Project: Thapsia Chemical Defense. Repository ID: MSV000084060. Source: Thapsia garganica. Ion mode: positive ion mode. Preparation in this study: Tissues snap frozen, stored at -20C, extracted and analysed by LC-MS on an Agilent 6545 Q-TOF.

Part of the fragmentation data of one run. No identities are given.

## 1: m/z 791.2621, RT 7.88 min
mz = 118.0852, I = 2; mz = 623.3305, I = 1; mz = 786.3331, I = 1; mz = 786.6674, I = 1; mz = 786.7052, I = 1; mz = 788.9758, I = 1; mz = 791.2638, I = 100

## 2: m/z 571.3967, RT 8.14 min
mz = 41.0366, I = 3; mz = 90.0658, I = 24; mz = 94.0750, I = 100; mz = 95.0930, I = 8; mz = 310.0716, I = 15; mz = 383.9593, I = 34; mz = 571.3948, I = 39

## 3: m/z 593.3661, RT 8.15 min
mz = 186.8752, I = 18; mz = 337.2770, I = 100; mz = 403.2411, I = 92; mz = 488.9627, I = 58; mz = 529.3462, I = 85; mz = 529.4329, I = 4; mz = 583.8716, I = 92

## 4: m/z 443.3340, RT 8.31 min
mz = 46.0362, I = 84; mz = 46.0703, I = 4; mz = 443.3357, I = 100

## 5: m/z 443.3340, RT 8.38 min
mz = 251.2436, I = 5; mz = 282.0759, I = 19; mz = 443.3397, I = 100

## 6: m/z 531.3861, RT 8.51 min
mz = 55.0009, I = 1; mz = 349.1842, I = 3; mz = 350.7988, I = 2; mz = 427.1681, I = 2; mz = 527.9402, I = 1; mz = 528.0485, I = 2; mz = 531.3882, I = 100

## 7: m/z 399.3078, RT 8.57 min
mz = 199.8175, I = 28; mz = 295.1508, I = 14; mz = 295.1852, I = 17; mz = 295.8940, I = 19; mz = 364.0685, I = 11; mz = 399.3076, I = 100

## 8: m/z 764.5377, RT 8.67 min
mz = 60.0440, I = 31; mz = 101.0704, I = 7; mz = 102.0910, I = 100; mz = 764.5394, I = 40

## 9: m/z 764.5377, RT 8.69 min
mz = 60.0444, I = 28; mz = 101.0706, I = 5; mz = 102.0914, I = 100; mz = 764.5361, I = 39

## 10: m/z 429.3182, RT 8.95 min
mz = 122.0681, I = 37; mz = 122.1176, I = 2; mz = 261.1299, I = 12; mz = 261.1517, I = 4; mz = 429.3221, I = 100

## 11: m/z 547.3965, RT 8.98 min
mz = 381.7025, I = 2; mz = 426.4179, I = 13; mz = 458.0398, I = 8; mz = 541.6526, I = 15; mz = 547.3983, I = 100

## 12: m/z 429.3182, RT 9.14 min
mz = 261.1350, I = 34; mz = 274.7949, I = 17; mz = 274.8347, I = 3; mz = 379.8003, I = 6; mz = 429.3220, I = 100

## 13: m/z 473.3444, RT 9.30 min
mz = 81.0703, I = 21; mz = 81.1111, I = 2; mz = 186.2209, I = 3; mz = 305.1554, I = 18; mz = 473.3462, I = 100

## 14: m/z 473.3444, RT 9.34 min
mz = 111.1168, I = 6; mz = 305.1540, I = 15; mz = 305.2446, I = 1; mz = 370.8367, I = 1; mz = 432.7285, I = 11; mz = 473.3465, I = 100

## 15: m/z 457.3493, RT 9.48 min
mz = 68.0224, I = 18; mz = 68.0405, I = 3; mz = 76.8751, I = 3; mz = 174.1374, I = 4; mz = 217.1024, I = 24; mz = 217.1496, I = 1; mz = 217.1737, I = 1; mz = 457.3526, I = 100

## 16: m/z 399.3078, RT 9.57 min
mz = 64.9768, I = 100; mz = 65.0084, I = 8; mz = 399.3105, I = 21

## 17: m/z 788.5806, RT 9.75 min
mz = 60.0441, I = 100; mz = 60.0741, I = 3; mz = 81.0706, I = 5; mz = 88.0740, I = 13; mz = 89.0778, I = 6; mz = 102.0902, I = 66; mz = 102.1386, I = 2; mz = 103.0931, I = 7; mz = 165.1257, I = 3; mz = 571.4727, I = 3; mz = 589.4511, I = 2

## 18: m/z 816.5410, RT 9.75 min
mz = 60.0432, I = 33; mz = 102.0901, I = 100; mz = 365.1026, I = 14; mz = 402.6725, I = 4; mz = 614.2993, I = 7; mz = 633.5646, I = 3; mz = 654.6041, I = 14; mz = 697.4361, I = 13; mz = 715.4413, I = 5; mz = 769.3279, I = 22; mz = 769.3593, I = 8; mz = 771.3471, I = 9; mz = 816.5326, I = 25

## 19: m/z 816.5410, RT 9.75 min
mz = 60.0431, I = 18; mz = 170.8829, I = 9; mz = 176.9896, I = 40; mz = 189.1245, I = 12; mz = 206.0699, I = 19; mz = 278.7437, I = 19; mz = 298.2704, I = 33; mz = 484.3910, I = 14; mz = 502.1957, I = 49; mz = 502.2258, I = 5; mz = 537.8742, I = 38; mz = 591.4930, I = 100; mz = 591.5682, I = 4; mz = 664.0082, I = 14; mz = 705.5090, I = 15

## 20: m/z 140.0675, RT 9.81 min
mz = 52.9992, I = 2; mz = 96.0779, I = 62; mz = 96.1296, I = 4; mz = 112.0868, I = 4; mz = 140.0675, I = 100

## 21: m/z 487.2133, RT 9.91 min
mz = 107.0861, I = 5; mz = 118.9203, I = 3; mz = 136.9303, I = 4; mz = 150.9473, I = 36; mz = 192.9572, I = 3; mz = 199.9450, I = 3; mz = 206.9728, I = 34; mz = 224.9847, I = 14; mz = 317.1743, I = 3; mz = 319.1935, I = 64; mz = 319.7473, I = 3; mz = 320.1975, I = 6; mz = 375.2161, I = 7; mz = 393.2321, I = 5; mz = 404.3303, I = 4; mz = 413.1746, I = 18; mz = 418.1134, I = 4; mz = 427.1891, I = 11; mz = 431.1892, I = 4; mz = 431.2159, I = 3; mz = 433.0734, I = 2; mz = 455.1868, I = 100; mz = 455.2971, I = 2; mz = 456.1898, I = 4; mz = 467.0120, I = 3; mz = 469.2000, I = 23; mz = 470.1972, I = 3; mz = 487.2125, I = 51

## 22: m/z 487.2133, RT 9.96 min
mz = 55.0531, I = 8; mz = 56.9631, I = 2; mz = 67.0528, I = 2; mz = 81.0006, I = 4; mz = 95.0842, I = 2; mz = 97.0623, I = 3; mz = 102.9258, I = 4; mz = 107.0843, I = 3; mz = 118.9200, I = 22; mz = 121.0316, I = 4; mz = 136.9306, I = 8; mz = 150.9467, I = 100; mz = 151.0099, I = 4; mz = 176.9630, I = 12; mz = 190.9752, I = 13; mz = 192.9568, I = 18; mz = 193.9576, I = 2; mz = 206.9722, I = 6; mz = 296.0017, I = 3; mz = 317.1753, I = 4; mz = 319.1938, I = 42; mz = 320.1978, I = 5; mz = 336.8326, I = 4; mz = 345.2082, I = 2; mz = 387.7014, I = 3; mz = 413.1770, I = 3
